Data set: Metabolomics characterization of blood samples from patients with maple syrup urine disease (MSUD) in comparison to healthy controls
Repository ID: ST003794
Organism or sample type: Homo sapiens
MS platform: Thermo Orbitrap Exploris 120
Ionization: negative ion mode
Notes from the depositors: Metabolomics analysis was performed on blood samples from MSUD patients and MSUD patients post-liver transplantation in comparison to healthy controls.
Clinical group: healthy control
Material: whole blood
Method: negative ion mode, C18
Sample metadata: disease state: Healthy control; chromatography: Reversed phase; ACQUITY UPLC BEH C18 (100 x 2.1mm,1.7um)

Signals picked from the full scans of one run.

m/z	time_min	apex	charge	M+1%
198.9043	1.98	1.5e5	-	-
116.9209	1.98	1.1e5	-	-
262.8956	1.98	1.1e5	-	-
121.0314	1.98	7.7e4	-	-
249.1531	1.98	4.9e4	-	-
498.2896	1.98	1.3e5	-	-
191.1078	1.98	8.8e4	-	-
295.1089	1.98	8.4e4	-	-
253.1809	1.98	8.4e4	-	-
281.1218	1.98	6.1e4	-	-
159.9192	1.98	6.0e4	-	-
257.2122	1.99	1.6e5	-	-
300.8515	1.99	1.0e5	-	-
313.8531	1.99	9.4e4	-	-
538.9487	1.99	9.2e4	-	-
209.8227	1.99	5.1e4	-	-
448.3070	1.99	4.1e5	1	23
156.9447	1.99	2.0e5	-	-
335.2229	1.99	1.7e5	-	-
262.0957	1.99	1.4e5	-	-
249.1496	1.99	1.1e5	-	-
233.0431	1.99	8.6e4	-	-
167.1441	1.99	7.2e4	-	-
291.0659	1.99	4.6e4	-	-
289.0731	1.99	4.4e4	-	-
277.1446	2.00	2.2e5	-	-
276.0538	2.00	1.5e5	-	-
195.1390	2.00	1.5e5	-	-
291.1603	2.00	5.4e4	-	-
163.0374	2.00	4.6e4	-	-
229.8751	2.00	4.6e4	-	-
116.0717	2.00	4.4e4	-	-
309.2072	2.00	2.2e5	1	25
114.9493	2.00	1.8e5	-	-
414.9786	2.00	1.1e5	-	-
275.0575	2.00	1.1e5	-	-
274.0611	2.00	4.4e4	-	-
162.9339	2.00	2.3e5	-	-
185.9112	2.00	1.9e5	-	-
309.1345	2.00	1.5e5	-	-
534.9845	2.00	1.2e5	-	-
251.9929	2.00	8.8e4	-	-
312.8553	2.00	8.5e4	-	-
517.2444	2.00	7.8e4	-	-
322.9473	2.00	7.1e4	-	-
570.3413	2.00	5.8e4	-	-
117.0206	2.00	5.8e4	-	-
392.9767	2.00	5.6e4	-	-
429.1919	2.00	5.0e4	-	-
78.9189	2.01	6.9e5	-	-
215.9218	2.01	3.6e5	-	-
183.1391	2.01	2.0e5	-	-
489.2135	2.01	1.5e5	-	-
442.9980	2.01	1.0e5	-	-
218.8772	2.01	9.4e4	-	-
343.1762	2.01	7.6e4	-	-
506.9898	2.01	6.4e4	-	-
290.0695	2.01	6.2e4	-	-
251.1653	2.01	4.8e4	-	-
242.0823	2.01	4.8e4	-	-
611.2511	2.01	4.6e4	-	-
594.3416	2.01	1.9e5	1	37
207.1390	2.01	1.7e5	-	-
247.8923	2.01	1.5e5	-	-
132.9234	2.01	5.5e4	-	-
321.9487	2.02	1.7e5	-	-
257.1759	2.02	1.7e5	-	-
131.9474	2.02	1.3e5	-	-
525.1987	2.02	1.0e5	-	-
351.1198	2.02	8.1e4	-	-
142.9442	2.02	7.8e4	-	-
492.2732	2.02	6.0e4	-	-
339.1197	2.02	4.5e4	-	-
295.1374	2.02	1.1e5	-	-
176.0591	2.02	6.7e4	-	-
102.9320	2.03	3.9e5	-	-
194.0823	2.03	2.8e5	-	-
430.8708	2.03	1.7e5	-	-
255.1966	2.03	1.6e5	-	-
471.1960	2.03	9.4e4	-	-
325.1195	2.03	9.0e4	-	-
337.2384	2.03	5.6e4	-	-
485.2118	2.03	5.0e4	-	-
134.8947	2.03	7.2e5	-	-
431.1841	2.03	6.9e5	1	25
161.9359	2.03	6.2e5	-	-
128.9497	2.03	5.7e5	-	-
448.1743	2.03	4.5e5	1	44
513.1223	2.03	3.7e5	1	28
517.1301	2.03	3.5e5	1	31
428.8738	2.03	2.5e5	-	-
251.1323	2.03	2.5e5	-	-
421.1554	2.03	1.6e5	-	-
488.8950	2.03	1.1e5	-	-
557.1291	2.03	1.1e5	-	-
291.1966	2.03	1.1e5	-	-
490.8919	2.03	6.8e4	-	-
457.2167	2.03	4.9e4	-	-
486.8978	2.03	4.8e4	-	-
123.0187	2.03	4.6e4	-	-
